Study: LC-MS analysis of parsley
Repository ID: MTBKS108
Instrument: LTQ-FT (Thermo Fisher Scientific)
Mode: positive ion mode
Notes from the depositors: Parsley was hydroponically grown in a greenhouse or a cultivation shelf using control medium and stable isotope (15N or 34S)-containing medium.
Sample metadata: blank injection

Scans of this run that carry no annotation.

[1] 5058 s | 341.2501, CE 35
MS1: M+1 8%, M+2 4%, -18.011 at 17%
307.2707;8
324.2242;24
325.3037;100

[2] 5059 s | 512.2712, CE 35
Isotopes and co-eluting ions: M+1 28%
226.2302;13
248.1814;6
268.2761;9
272.9952;7
281.2537;8
297.3155;10
308.2851;9
309.2594;11
311.2966;9
312.1568;12
332.9858;13
355.2760;8
362.1936;6
380.1484;16
382.2279;9
384.8083;15
409.3590;7
410.3453;11
412.6911;18
424.4008;10
429.3187;10
452.4940;16
453.1671;15
454.3253;35
457.2608;15
466.1550;30
467.7026;16
476.3326;7
477.2029;30
481.4134;17
489.2375;24
493.5596;43
494.2690;100
495.0859;20
495.7776;8
503.5130;11

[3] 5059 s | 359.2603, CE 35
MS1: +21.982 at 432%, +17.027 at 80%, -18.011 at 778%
106.0382;5
201.9429;5
251.2645;18
264.7954;6
313.2947;7
315.3306;5
323.3447;5
341.3416;100

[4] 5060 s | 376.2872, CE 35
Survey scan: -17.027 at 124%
212.9909;5
217.2723;6
222.9502;13
230.1574;9
243.1668;9
247.2510;12
250.2876;5
254.1200;15
263.2813;5
266.2685;12
267.0057;7
272.1989;12
275.9927;9
279.7824;14
284.9417;7
290.2363;7
300.1193;7
300.9017;18
317.3132;15
319.3136;8
320.0848;14
327.3565;39
330.1169;23
332.1712;17
335.2657;25
340.3734;33
341.1745;42
345.0743;11
347.8150;9
348.7236;10
351.0287;5
354.9638;32
358.3405;100
359.2263;48
361.6866;6
364.2325;13

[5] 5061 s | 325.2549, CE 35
171.1213;5
247.2827;10
268.1731;22
269.2508;100
307.3051;46

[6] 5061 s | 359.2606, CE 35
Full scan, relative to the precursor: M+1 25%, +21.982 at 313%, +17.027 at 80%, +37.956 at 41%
247.2840;8
251.1813;18
265.2878;4
296.3478;6
313.3064;7
323.2943;4
341.3534;100

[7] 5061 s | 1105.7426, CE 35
509.9401;19
591.5411;29
619.7584;48
629.6578;35
681.5647;48
896.1755;32
975.4298;34
1000.2448;84
1004.1368;15
1058.9875;62
1061.6925;30
1078.3182;100
1082.3605;81
1087.0946;78

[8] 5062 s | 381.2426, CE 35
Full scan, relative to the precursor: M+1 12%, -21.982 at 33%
363.2666;100

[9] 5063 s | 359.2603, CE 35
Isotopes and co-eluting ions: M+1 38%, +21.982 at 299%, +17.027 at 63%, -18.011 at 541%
202.1907;5
251.2516;16
265.2583;7
312.9633;6
315.3011;5
323.2881;9
341.3525;100

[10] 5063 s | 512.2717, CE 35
215.0560;9
248.0520;18
252.9860;12
263.0221;13
276.9440;16
278.3375;11
279.3262;11
304.1770;18
306.1251;15
322.2016;23
323.2972;15
324.3414;25
330.0699;20
361.9401;18
364.3721;28
368.1395;26
390.0287;11
390.6847;18
421.4611;21
422.3021;12
431.4122;14
437.1985;12
438.3846;26
439.9755;11
441.9881;11
445.2079;17
450.9915;35
463.0788;63
465.9479;15
468.2060;58
476.2722;11
477.1927;12
489.9222;40
493.3885;92
494.4142;71
495.2561;100

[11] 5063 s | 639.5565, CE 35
254.9189;7
269.2220;5
363.3176;7
367.0162;6
371.2141;10
387.0198;8
389.2078;40
406.9977;25
415.4813;4
423.6865;7
425.3851;6
444.3549;5
465.4579;9
467.7703;9
481.5796;12
491.5063;5
493.3600;5
525.6216;5
551.1960;8
564.4739;7
566.9221;9
571.9961;5
579.5112;7
581.9628;7
593.1348;10
595.1736;9
596.3569;9
603.2245;19
606.8553;7
611.5570;16
615.7886;8
620.7131;16
621.5256;100
629.8928;8
631.1221;12

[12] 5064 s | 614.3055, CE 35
211.0639;16
243.1560;8
282.0858;10
283.1501;10
305.0922;10
306.0034;11
313.3046;8
325.3663;8
331.2642;21
332.3062;14
335.3309;11
351.3349;14
361.2451;13
367.3271;19
371.4294;10
391.2516;9
418.1177;8
466.2202;8
510.7443;16
529.5242;11
539.4402;14
553.5573;12
555.1810;9
556.4253;9
559.9973;17
568.0539;18
569.5060;13
573.6451;24
578.1779;22
584.7184;9
587.0643;11
595.4169;100
596.4349;98
597.4031;11
599.2180;16
605.1982;12

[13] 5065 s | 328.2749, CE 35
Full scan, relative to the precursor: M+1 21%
129.0085;4
214.1783;4
250.2788;7
309.2557;15
310.2766;100

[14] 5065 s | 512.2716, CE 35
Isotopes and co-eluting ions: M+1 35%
167.9735;7
221.1621;9
257.1024;6
259.2657;11
268.3172;8
273.2291;16
326.0893;7
344.3304;5
357.7748;5
359.4163;7
379.3046;6
381.2946;17
387.7770;18
396.3369;4
407.4294;7
419.9824;6
424.6612;6
431.9775;8
434.2653;5
440.0696;6
453.5002;5
458.4229;5
466.4699;7
468.3207;30
469.7593;6
470.7025;5
471.7695;9
473.8464;7
476.2501;5
482.2903;13
490.3535;15
493.4811;36
494.3060;100
495.3615;18
502.9053;34
504.0755;8

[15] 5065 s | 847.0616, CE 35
256.9752;24
311.2926;27
359.3495;15
455.6951;12
502.4586;32
521.3175;21
530.8260;16
538.8768;26
579.0027;44
581.4001;21
590.7452;37
594.4666;12
602.3144;77
644.6589;21
655.1622;12
657.1484;52
662.3372;41
674.5455;19
701.5954;15
725.4655;11
762.4094;57
775.4201;57
776.0270;12
781.6224;11
784.5972;49
786.4465;33
790.3931;13
792.7504;28
801.6812;17
802.6484;25
817.2450;36
819.4745;36
827.9797;16
828.9149;100
829.6404;50
838.5806;46

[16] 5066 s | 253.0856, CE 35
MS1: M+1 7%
129.0061;15
151.0660;100
152.0425;12
167.1364;7
179.0567;4
193.2415;4
195.0587;5
197.0466;7
211.0196;6
212.0724;6
217.1417;5
225.1381;14
235.0994;43
238.2007;21

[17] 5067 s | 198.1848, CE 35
66.8978;14
69.0197;56
71.0202;13
72.0404;26
79.0000;25
81.0351;51
82.9151;100
84.9541;13
86.0027;20
90.9564;6
93.0331;62
95.0006;67
96.8981;90
100.0594;35
107.0356;75
108.9399;16
109.9807;5
111.0773;51
114.0647;26
120.9607;69
123.0745;10
125.1388;22
128.0264;22
138.1686;8
142.0880;10
156.1974;17
157.0448;20
163.1859;21
180.0939;28
181.1234;15

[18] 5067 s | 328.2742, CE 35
213.2301;4
228.2355;4
249.2128;4
250.2618;6
282.3175;5
309.2328;21
310.2828;100

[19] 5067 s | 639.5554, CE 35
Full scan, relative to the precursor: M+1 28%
186.9823;6
263.2852;12
291.1353;8
309.3723;6
311.3471;8
313.2427;12
333.3939;6
351.0416;5
369.3972;19
371.3665;17
378.3668;6
387.4048;11
388.2050;15
389.3935;25
406.9676;14
444.4327;8
467.2755;7
483.7274;9
543.0624;6
552.7294;6
566.1414;5
567.2448;9
579.5085;17
585.5604;7
586.2791;5
593.5502;7
598.2385;16
602.8536;23
607.2007;6
611.4747;14
615.8611;5
618.6956;8
621.4796;100
622.4688;8
623.8652;20
629.7332;11

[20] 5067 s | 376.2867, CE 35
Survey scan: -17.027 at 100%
125.1071;11
127.9918;5
159.0770;5
201.1468;5
243.1825;7
264.2699;5
271.1016;4
272.0093;13
275.2790;8
308.8051;6
316.3364;8
319.1596;4
327.4003;32
330.6564;15
335.1514;16
336.1954;8
339.2955;7
340.3784;9
341.2527;68
347.3264;5
348.0916;10
356.3559;12
357.2673;10
358.2793;100
359.1418;34
367.2647;16
368.1128;5
371.3859;5

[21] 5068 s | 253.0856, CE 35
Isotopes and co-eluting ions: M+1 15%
107.0158;7
123.0079;5
128.9910;12
137.0187;5
151.0198;100
152.1056;5
167.0912;4
176.9067;6
179.0607;11
181.0817;5
182.1158;5
197.1514;10
207.0221;5
211.0883;9
212.0285;10
217.1489;17
225.1187;16
226.0975;5
235.1657;64
236.9517;6
237.9963;18

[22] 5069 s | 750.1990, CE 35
309.2392;12
313.9609;13
316.3387;32
338.0792;26
407.2481;35
415.4467;12
418.4272;18
421.3387;19
426.1968;23
480.2792;18
481.0878;12
521.3275;12
577.6185;37
578.7339;20
617.5286;16
619.4934;34
628.7160;15
632.1302;24
649.6967;32
652.3842;16
660.6122;32
673.3536;13
674.8748;23
677.6411;100
691.3434;32
708.1823;12
709.0966;12
713.8384;60
717.3126;20
721.9636;18
722.6647;37
731.2817;18
732.0485;66
732.7563;23
741.5224;27
748.0753;14

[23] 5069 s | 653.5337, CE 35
323.3251;6
399.2632;7
401.4851;4
423.4059;4
457.3162;6
593.1883;5
595.3828;6
607.5782;5
628.7371;4
634.7407;30
635.6033;100
636.4328;7

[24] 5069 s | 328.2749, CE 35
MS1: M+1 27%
228.1388;7
282.2086;5
310.3158;100

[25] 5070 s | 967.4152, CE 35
454.0115;7
520.7483;18
568.4727;10
676.6025;13
727.3895;10
767.9785;14
783.6259;11
821.4791;7
841.3228;6
867.1341;7
878.4310;16
906.7811;19
909.8409;13
921.2562;31
931.0109;10
931.8013;7
935.5795;28
943.9063;100
948.8174;53
949.7219;49

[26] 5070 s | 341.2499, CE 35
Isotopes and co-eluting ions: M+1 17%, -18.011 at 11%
121.0646;5
135.1057;5
149.1020;4
217.1362;4
247.2720;9
323.2780;100

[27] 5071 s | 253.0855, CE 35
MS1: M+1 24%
95.0877;4
123.1241;6
129.0368;11
150.9583;100
152.0347;5
174.8623;5
177.1154;5
178.9994;4
193.1663;4
195.1751;7
197.0763;12
207.0478;6
211.2223;7
212.0168;4
217.1003;15
224.1656;6
225.0883;17
232.2720;4
235.2785;33
238.0312;26

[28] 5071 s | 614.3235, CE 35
223.1348;12
236.8401;14
243.1140;11
257.3110;28
278.9735;13
306.3348;15
307.2863;20
313.0229;16
317.8152;14
399.1985;13
405.1311;10
415.4461;11
454.7708;10
463.8487;11
475.1657;40
493.3857;12
502.2250;11
551.4808;21
553.5941;13
556.5645;15
567.7806;60
569.4689;21
572.1533;15
573.3101;38
574.2956;10
578.1481;31
579.4801;11
582.9335;22
585.3926;26
586.6473;19
590.1802;56
591.0110;20
595.6581;100
596.4565;81
597.3077;35
604.5901;20

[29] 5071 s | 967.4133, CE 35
411.3090;10
417.3416;10
427.4310;6
483.3365;25
495.4957;15
544.6378;18
547.6533;5
575.1791;10
589.4379;21
613.9895;8
649.2213;13
667.4044;9
753.9694;14
798.1526;20
827.2178;26
869.6243;35
880.3773;7
895.5923;10
910.9975;36
920.8436;37
921.5226;15
926.2719;11
927.6284;84
931.4962;53
932.9297;6
948.6465;100
949.7404;52
953.3022;13
960.0748;29

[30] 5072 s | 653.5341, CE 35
291.3054;4
309.1258;4
430.7868;6
437.2311;4
443.4068;5
555.2528;6
579.5308;5
593.3396;6
595.3757;6
599.4819;5
609.7563;6
612.2654;5
621.3348;4
634.7006;18
635.5836;100
637.0703;6

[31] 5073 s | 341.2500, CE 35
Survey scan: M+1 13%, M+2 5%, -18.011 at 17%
121.0358;6
135.0340;8
149.0972;4
217.1583;5
231.2321;4
247.2870;10
323.2541;100

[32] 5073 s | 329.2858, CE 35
136.9454;4
174.8898;5
215.0746;5
226.9694;5
249.3105;5
250.9825;10
252.9393;17
255.1034;7
283.1699;13
293.3006;6
311.1116;100
312.1248;7

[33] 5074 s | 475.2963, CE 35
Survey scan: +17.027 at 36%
363.1598;39
419.1250;100
429.3402;4
457.2278;7

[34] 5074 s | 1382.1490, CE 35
723.2590;100
782.8276;43

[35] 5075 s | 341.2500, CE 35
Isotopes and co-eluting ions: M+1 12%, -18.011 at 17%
121.0090;6
135.0765;7
217.1310;4
247.2859;8
305.3300;4
323.2671;100

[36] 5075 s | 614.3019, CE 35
179.0696;16
202.1666;7
221.0588;11
301.0911;7
308.3714;9
329.3232;15
343.2357;11
381.8336;20
386.2725;9
411.2068;9
440.6699;9
482.8419;14
486.3423;7
510.0005;13
515.2773;14
525.3792;19
540.2949;13
557.5881;23
561.2214;9
563.7920;10
565.3413;15
566.6309;10
567.7612;54
568.4986;18
570.7904;10
571.6817;26
572.8192;32
576.5921;14
578.5149;41
586.4166;22
587.4918;10
592.4650;8
595.5362;100
596.6072;92
602.1074;25
605.7681;15

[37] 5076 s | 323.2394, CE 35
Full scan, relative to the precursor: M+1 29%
95.0663;13
105.0150;10
119.0965;10
121.0894;9
123.0996;6
129.0903;6
135.1007;10
138.8875;10
143.0542;7
144.9479;5
157.1532;11
163.1054;7
164.9533;6
169.0186;17
171.0381;11
175.1065;6
183.1176;28
191.1975;6
195.1903;12
197.0406;7
210.9447;6
213.1226;6
223.1044;6
239.0973;7
241.2434;9
245.2726;19
247.1833;17
249.1066;6
255.2501;6
264.8466;7
268.2070;9
277.1495;11
282.0600;21
287.2791;13
305.2489;100
308.3428;8

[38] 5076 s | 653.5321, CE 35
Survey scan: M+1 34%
323.1923;9
465.3986;5
595.3286;7
611.5760;6
617.3389;5
634.5906;6
635.6408;100

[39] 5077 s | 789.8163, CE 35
257.2022;8
282.9542;10
289.2781;6
324.2820;10
345.3510;21
457.5461;33
459.4250;28
464.8299;8
486.4738;9
487.1487;12
507.5947;11
545.5241;11
555.5942;30
561.8724;15
588.5075;11
613.4106;8
619.3311;9
626.5712;11
646.0124;25
650.4669;7
651.7516;13
661.3350;27
662.0897;7
669.4097;39
687.4398;11
694.2104;12
733.4360;53
743.2363;38
744.0479;14
744.9783;15
753.0272;6
757.5244;18
767.1881;40
770.8506;35
771.6901;100
772.5986;28

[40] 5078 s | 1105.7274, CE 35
563.7469;35
751.2183;29
757.0388;25
787.5676;42
852.7983;11
1005.5170;7
1030.9619;19
1033.2974;61
1039.0963;42
1041.4735;43
1046.2003;14
1070.9363;96
1073.3367;38
1086.9688;100
1090.7927;22
